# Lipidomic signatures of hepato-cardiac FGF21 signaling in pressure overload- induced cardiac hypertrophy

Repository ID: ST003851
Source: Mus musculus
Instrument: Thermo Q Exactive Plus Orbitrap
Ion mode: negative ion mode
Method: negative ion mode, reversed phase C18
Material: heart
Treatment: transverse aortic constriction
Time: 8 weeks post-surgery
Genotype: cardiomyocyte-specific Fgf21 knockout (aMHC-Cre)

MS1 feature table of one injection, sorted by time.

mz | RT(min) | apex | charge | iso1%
413.0256 | 8.40 | 7.0e4 | - | -
351.0088 | 8.41 | 1.0e5 | - | -
495.0285 | 8.41 | 8.3e4 | - | -
403.0209 | 8.41 | 6.5e4 | - | -
871.5825 | 8.42 | 1.4e5 | - | -
381.0195 | 8.42 | 1.0e5 | - | -
267.0084 | 8.42 | 9.8e4 | - | -
211.8489 | 8.42 | 8.6e4 | - | -
858.6037 | 8.43 | 2.7e5 | - | -
776.5605 | 8.43 | 2.1e5 | - | -
938.4708 | 8.43 | 2.1e5 | - | -
795.5549 | 8.43 | 1.9e5 | - | -
844.5639 | 8.43 | 1.7e5 | - | -
730.6181 | 8.43 | 1.6e5 | - | -
179.8589 | 8.43 | 1.6e5 | - | -
791.2672 | 8.43 | 1.3e5 | - | -
205.0084 | 8.43 | 6.1e4 | - | -
907.4618 | 8.44 | 3.8e5 | - | -
561.0366 | 8.44 | 8.4e4 | - | -
228.9916 | 8.44 | 6.6e4 | - | -
248.9727 | 8.45 | 1.6e5 | - | -
327.2330 | 8.45 | 1.3e5 | - | -
353.2004 | 8.45 | 8.3e4 | - | -
202.9961 | 8.46 | 1.0e5 | - | -
772.5307 | 8.46 | 1.0e5 | - | -
431.0156 | 8.46 | 8.2e4 | - | -
623.0538 | 8.46 | 7.1e4 | - | -
283.2641 | 8.47 | 1.6e5 | - | -
834.5659 | 8.47 | 1.2e5 | - | -
202.9928 | 8.47 | 7.2e4 | - | -
789.8097 | 8.48 | 1.6e5 | - | -
972.4296 | 8.48 | 1.1e5 | - | -
941.4720 | 8.48 | 1.1e5 | - | -
789.5493 | 8.49 | 3.2e5 | - | -
846.5501 | 8.49 | 1.6e5 | - | -
773.5323 | 8.50 | 1.4e5 | - | -
258.9004 | 8.50 | 9.8e4 | - | -
331.0222 | 8.50 | 9.0e4 | - | -
159.9775 | 8.50 | 6.8e4 | - | -
214.8506 | 8.51 | 7.6e4 | - | -
212.8484 | 8.53 | 1.9e5 | - | -
176.8579 | 8.53 | 1.6e5 | - | -
210.8475 | 8.53 | 1.5e5 | - | -
182.8604 | 8.53 | 1.4e5 | - | -
209.8488 | 8.53 | 1.2e5 | - | -
180.8547 | 8.53 | 1.1e5 | - | -
208.8481 | 8.53 | 9.6e4 | - | -
211.8491 | 8.53 | 9.2e4 | - | -
481.3325 | 8.53 | 7.8e4 | - | -
177.8588 | 8.54 | 3.1e5 | - | -
858.5269 | 8.54 | 2.0e5 | - | -
206.8498 | 8.54 | 1.5e5 | - | -
802.6168 | 8.54 | 1.2e5 | - | -
179.8558 | 8.54 | 1.1e5 | - | -
726.6456 | 8.54 | 9.7e4 | - | -
244.8228 | 8.54 | 8.9e4 | - | -
309.1742 | 8.54 | 7.9e4 | - | -
527.0343 | 8.54 | 7.8e4 | - | -
152.9956 | 8.54 | 7.4e4 | - | -
267.0095 | 8.54 | 6.9e4 | - | -
182.8553 | 8.55 | 1.4e5 | - | -
871.5828 | 8.55 | 9.0e4 | - | -
820.5836 | 8.55 | 7.4e4 | - | -
577.0319 | 8.55 | 6.7e4 | - | -
589.0319 | 8.55 | 6.2e4 | - | -
968.5690 | 8.55 | 5.8e4 | - | -
700.5295 | 8.57 | 1.3e5 | - | -
897.5983 | 8.57 | 7.7e4 | - | -
1029.5386 | 8.58 | 8.6e4 | - | -
1003.5221 | 8.58 | 7.4e4 | - | -
848.4546 | 8.58 | 7.1e4 | - | -
774.5451 | 8.60 | 2.2e5 | - | -
906.6240 | 8.60 | 8.0e4 | 1 | 65
690.5085 | 8.61 | 3.4e5 | 1 | 47
736.5294 | 8.61 | 2.0e5 | 1 | 42
819.5756 | 8.63 | 1.8e5 | - | -
423.0082 | 8.63 | 6.2e4 | - | -
200.8579 | 8.64 | 3.1e5 | - | -
777.5568 | 8.64 | 1.3e5 | - | -
763.6041 | 8.64 | 9.8e4 | - | -
850.5613 | 8.64 | 6.4e4 | 1 | 72
242.9056 | 8.65 | 1.9e5 | - | -
246.8235 | 8.65 | 1.5e5 | - | -
243.8239 | 8.65 | 1.1e5 | - | -
199.8502 | 8.65 | 8.6e4 | - | -
243.8991 | 8.65 | 7.7e4 | - | -
336.8561 | 8.65 | 7.0e4 | - | -
156.0653 | 8.65 | 6.8e4 | - | -
861.5934 | 8.66 | 9.2e4 | - | -
840.6222 | 8.66 | 8.2e4 | - | -
212.9101 | 8.66 | 7.4e4 | - | -
321.0179 | 8.66 | 6.5e4 | - | -
164.8879 | 8.68 | 1.2e5 | - | -
789.6138 | 8.68 | 9.5e4 | - | -
742.6324 | 8.68 | 7.9e4 | - | -
385.0312 | 8.68 | 6.2e4 | - | -
164.8943 | 8.69 | 3.5e5 | - | -
608.5265 | 8.69 | 3.2e5 | 1 | 37
219.0044 | 8.69 | 7.0e4 | - | -
625.5168 | 8.69 | 6.4e4 | - | -
777.6136 | 8.70 | 2.7e5 | 1 | 46
726.5459 | 8.70 | 7.8e4 | 1 | 52
305.0230 | 8.70 | 6.9e4 | - | -
762.5453 | 8.71 | 2.0e5 | 1 | 50
838.5969 | 8.71 | 1.4e5 | 1 | 54
693.0379 | 8.71 | 6.5e4 | - | -
746.5141 | 8.71 | 6.0e4 | - | -
230.9880 | 8.72 | 6.9e4 | - | -
547.0211 | 8.72 | 6.8e4 | - | -
543.0466 | 8.72 | 6.1e4 | - | -
233.9303 | 8.73 | 9.4e4 | - | -
337.0296 | 8.73 | 8.6e4 | - | -
657.0565 | 8.73 | 7.9e4 | - | -
455.0143 | 8.73 | 7.5e4 | - | -
643.0407 | 8.73 | 6.9e4 | - | -
433.0484 | 8.73 | 6.3e4 | - | -
483.0456 | 8.73 | 6.0e4 | - | -
226.9941 | 8.75 | 8.8e4 | - | -
429.0369 | 8.75 | 7.7e4 | - | -
206.9416 | 8.76 | 2.3e5 | - | -
230.9312 | 8.76 | 8.7e4 | - | -
593.0436 | 8.76 | 6.0e4 | - | -
493.0496 | 8.76 | 5.8e4 | - | -
198.9409 | 8.77 | 3.2e5 | - | -
979.5225 | 8.77 | 2.8e5 | - | -
820.5644 | 8.77 | 2.4e5 | 1 | 49
944.5698 | 8.77 | 2.2e5 | 1 | 61
203.9401 | 8.77 | 2.2e5 | - | -
341.0040 | 8.77 | 1.1e5 | - | -
533.0421 | 8.77 | 9.0e4 | - | -
368.9996 | 8.77 | 8.8e4 | - | -
784.5505 | 8.77 | 6.9e4 | - | -
433.0118 | 8.77 | 6.8e4 | - | -
573.0371 | 8.77 | 6.6e4 | - | -
623.0341 | 8.77 | 6.6e4 | - | -
591.0281 | 8.77 | 6.0e4 | - | -
445.0117 | 8.77 | 5.8e4 | - | -
770.5716 | 8.78 | 3.7e5 | 1 | 46
158.8919 | 8.78 | 3.5e5 | - | -
847.5826 | 8.78 | 3.1e5 | 1 | 47
978.5232 | 8.78 | 1.8e5 | - | -
725.5327 | 8.78 | 1.6e5 | - | -
898.5803 | 8.78 | 1.4e5 | 1 | 58
792.5771 | 8.78 | 9.4e4 | 1 | 55
161.8882 | 8.78 | 7.9e4 | - | -
235.1084 | 8.78 | 7.3e4 | - | -
180.8893 | 8.78 | 6.7e4 | - | -
501.0363 | 8.78 | 6.6e4 | - | -
163.8884 | 8.78 | 5.8e4 | - | -
231.0046 | 8.78 | 5.7e4 | - | -
718.5308 | 8.80 | 2.2e5 | - | -
778.5402 | 8.80 | 1.4e5 | - | -
234.9291 | 8.80 | 1.0e5 | - | -
301.0117 | 8.80 | 6.3e4 | - | -
340.8599 | 8.80 | 6.1e4 | - | -
437.0234 | 8.81 | 7.5e4 | - | -
222.9993 | 8.81 | 7.1e4 | - | -
625.0499 | 8.81 | 6.7e4 | - | -
182.9864 | 8.81 | 6.2e4 | - | -
395.0154 | 8.81 | 6.0e4 | - | -
200.9392 | 8.82 | 2.3e5 | - | -
236.9299 | 8.82 | 1.2e5 | - | -
289.0115 | 8.82 | 6.7e4 | - | -
235.9305 | 8.82 | 6.0e4 | - | -
245.0037 | 8.82 | 5.8e4 | - | -
369.0361 | 8.83 | 6.7e4 | - | -
779.5436 | 8.83 | 6.4e4 | - | -
980.5238 | 8.85 | 1.7e5 | 1 | 45
206.9719 | 8.85 | 6.4e4 | - | -
209.0034 | 8.85 | 6.3e4 | - | -
180.9724 | 8.86 | 9.0e4 | - | -
212.9973 | 8.86 | 8.8e4 | - | -
865.4532 | 8.86 | 6.3e4 | - | -
341.8577 | 8.88 | 9.7e4 | - | -
551.0334 | 8.88 | 7.8e4 | - | -
154.9729 | 8.88 | 6.3e4 | - | -
342.8554 | 8.89 | 1.1e5 | - | -
166.0861 | 8.89 | 7.8e4 | - | -
289.0116 | 8.89 | 7.5e4 | - | -
332.9984 | 8.89 | 6.8e4 | - | -
804.5562 | 8.91 | 1.2e5 | 1 | 55
419.0330 | 8.91 | 8.4e4 | - | -
397.0310 | 8.91 | 7.1e4 | - | -
300.9919 | 8.91 | 6.6e4 | - | -
417.0174 | 8.91 | 6.2e4 | - | -
403.0215 | 8.91 | 6.2e4 | - | -
245.0040 | 8.91 | 6.0e4 | - | -
343.0029 | 8.91 | 5.8e4 | - | -
737.5330 | 8.92 | 2.2e5 | 1 | 29
383.0156 | 8.92 | 8.0e4 | - | -
401.0058 | 8.92 | 7.7e4 | - | -
371.0151 | 8.92 | 7.0e4 | - | -
243.8992 | 8.93 | 9.2e4 | - | -
194.9876 | 8.94 | 6.3e4 | - | -
389.0061 | 8.94 | 6.1e4 | - | -
228.9053 | 8.94 | 6.1e4 | - | -
230.9879 | 8.96 | 7.6e4 | - | -
210.8472 | 8.99 | 7.7e4 | - | -
333.0183 | 8.99 | 7.7e4 | - | -
159.9776 | 8.99 | 5.9e4 | - | -
